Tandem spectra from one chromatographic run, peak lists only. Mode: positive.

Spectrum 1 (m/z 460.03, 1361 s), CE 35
above 20% of base peak:
441.90 428.96
5-20%:
443.97 426.97
below 5%:
413.01

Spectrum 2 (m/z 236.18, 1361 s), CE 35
above 20% of base peak:
166.12 86.09 87.12
5-20%:
151.08
below 5%:
221.21

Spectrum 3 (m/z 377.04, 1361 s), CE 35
above 20% of base peak:
308.94 307.93
below 5%:
360.89

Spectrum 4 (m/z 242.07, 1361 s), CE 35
above 20% of base peak:
201.07 213.99 196.90
5-20%:
171.97 157.21 224.16 206.08 207.88 197.93 125.10 113.26 231.88 204.87 223.03 170.02 234.38 166.38 185.27 207.15 199.29 221.68 230.01 186.39 135.04 175.06 224.76
below 5%:
155.29 168.11

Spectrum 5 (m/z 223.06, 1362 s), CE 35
above 20% of base peak:
207.08
5-20%:
209.06

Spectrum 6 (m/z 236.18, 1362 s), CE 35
above 20% of base peak:
166.16 86.13 87.12
5-20%:
151.13
below 5%:
221.15

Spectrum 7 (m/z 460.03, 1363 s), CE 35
above 20% of base peak:
441.94 428.93
5-20%:
443.93 426.97
below 5%:
412.98 444.92

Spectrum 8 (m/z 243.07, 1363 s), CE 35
above 20% of base peak:
201.97 225.01 227.10 235.12 200.04 102.23 197.25 226.25 198.83 121.20 187.01 99.92 88.13
5-20%:
143.22 214.64 173.09 228.72 200.85 243.07 172.41 157.40 185.13 204.87 92.98 182.97 221.05 158.17 111.01

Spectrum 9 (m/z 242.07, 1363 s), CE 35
above 20% of base peak:
224.08 201.05 200.42 206.09 198.97 203.94 220.04 232.95 197.38 205.15 95.02 223.16
5-20%:
222.28 178.08 233.94 219.06 176.45 102.24 158.17 156.91 117.00 181.21 150.39 227.17 213.30 88.39 107.14 109.22

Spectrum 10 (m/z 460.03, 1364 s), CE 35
above 20% of base peak:
441.93 428.94
5-20%:
443.94 426.99
below 5%:
413.02 444.95

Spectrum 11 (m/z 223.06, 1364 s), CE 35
above 20% of base peak:
207.06
5-20%:
209.01

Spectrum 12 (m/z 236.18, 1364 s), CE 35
above 20% of base peak:
166.10 86.10 87.19
5-20%:
151.08
below 5%:
221.04

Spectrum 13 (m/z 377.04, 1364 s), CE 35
above 20% of base peak:
308.95 307.99
below 5%:
360.94

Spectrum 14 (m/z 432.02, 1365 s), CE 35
above 20% of base peak:
415.00 415.97 399.04 400.07 414.06 413.05
below 5%:
385.38 396.21 361.17

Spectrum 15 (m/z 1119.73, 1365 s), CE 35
above 20% of base peak:
679.12 893.49 718.74 905.73

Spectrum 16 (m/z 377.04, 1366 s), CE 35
above 20% of base peak:
308.98 308.03
below 5%:
361.15

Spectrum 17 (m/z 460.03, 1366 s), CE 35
above 20% of base peak:
441.88 429.04
5-20%:
443.95 426.98 412.98
below 5%:
445.05

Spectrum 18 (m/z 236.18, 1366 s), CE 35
above 20% of base peak:
166.12 86.13 87.15
5-20%:
151.12
below 5%:
221.18

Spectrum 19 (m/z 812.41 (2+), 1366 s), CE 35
above 20% of base peak:
737.55 681.05 736.68 788.94 680.25
5-20%:
1166.65 1165.68 723.32 738.47 794.57 666.80 802.54 1223.64 728.60 1066.48 789.83 1164.75 1067.57
below 5%:
1222.57 724.00 1167.55 793.93 308.25 681.92 671.72 996.43 667.56 1065.41

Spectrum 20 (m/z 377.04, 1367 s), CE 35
above 20% of base peak:
309.01 307.98
below 5%:
360.98

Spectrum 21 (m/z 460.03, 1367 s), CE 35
above 20% of base peak:
441.92 428.98
5-20%:
443.90 427.08
below 5%:
412.97 444.91

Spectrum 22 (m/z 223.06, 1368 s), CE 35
above 20% of base peak:
207.06
5-20%:
209.01

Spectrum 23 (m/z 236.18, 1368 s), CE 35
above 20% of base peak:
166.08 86.11 87.11
5-20%:
151.15
below 5%:
221.09

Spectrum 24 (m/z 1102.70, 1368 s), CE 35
above 20% of base peak:
666.37 665.23 1084.58 647.32 648.38
5-20%:
1044.45 485.29 486.32 892.39 1083.73 607.44 339.26 608.42 1074.62 971.39 893.38
below 5%:
989.44 536.35 504.16 834.52 860.39 390.92 620.20 876.70 456.10 874.80 505.32 357.17

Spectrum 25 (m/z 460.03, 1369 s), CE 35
above 20% of base peak:
441.87 429.03
5-20%:
443.89 427.03 412.94
below 5%:
444.91

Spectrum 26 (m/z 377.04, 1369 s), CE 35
above 20% of base peak:
308.97 308.04
below 5%:
361.06

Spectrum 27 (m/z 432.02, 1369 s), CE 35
above 20% of base peak:
415.03 399.05 413.12 416.01 414.29 400.08
below 5%:
385.25

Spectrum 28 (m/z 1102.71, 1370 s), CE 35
above 20% of base peak:
666.29 665.34 1084.65
5-20%:
485.36 648.24 647.30 1044.69 486.23 892.47 607.25 989.44 1044.06 1083.99 893.37 971.51 339.24 487.44 860.38
below 5%:
891.54 746.44 608.19 391.25 357.30 392.36 1074.43 637.67 598.56 633.04

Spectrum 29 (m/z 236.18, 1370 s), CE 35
above 20% of base peak:
166.06 86.14 87.21
5-20%:
151.17
below 5%:
221.16

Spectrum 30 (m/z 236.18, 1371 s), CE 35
above 20% of base peak:
166.09 86.11 87.11
5-20%:
151.09
below 5%:
221.06

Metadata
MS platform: LTQ-FT (Thermo Fisher Scientific)
Sample: blank injection
Project: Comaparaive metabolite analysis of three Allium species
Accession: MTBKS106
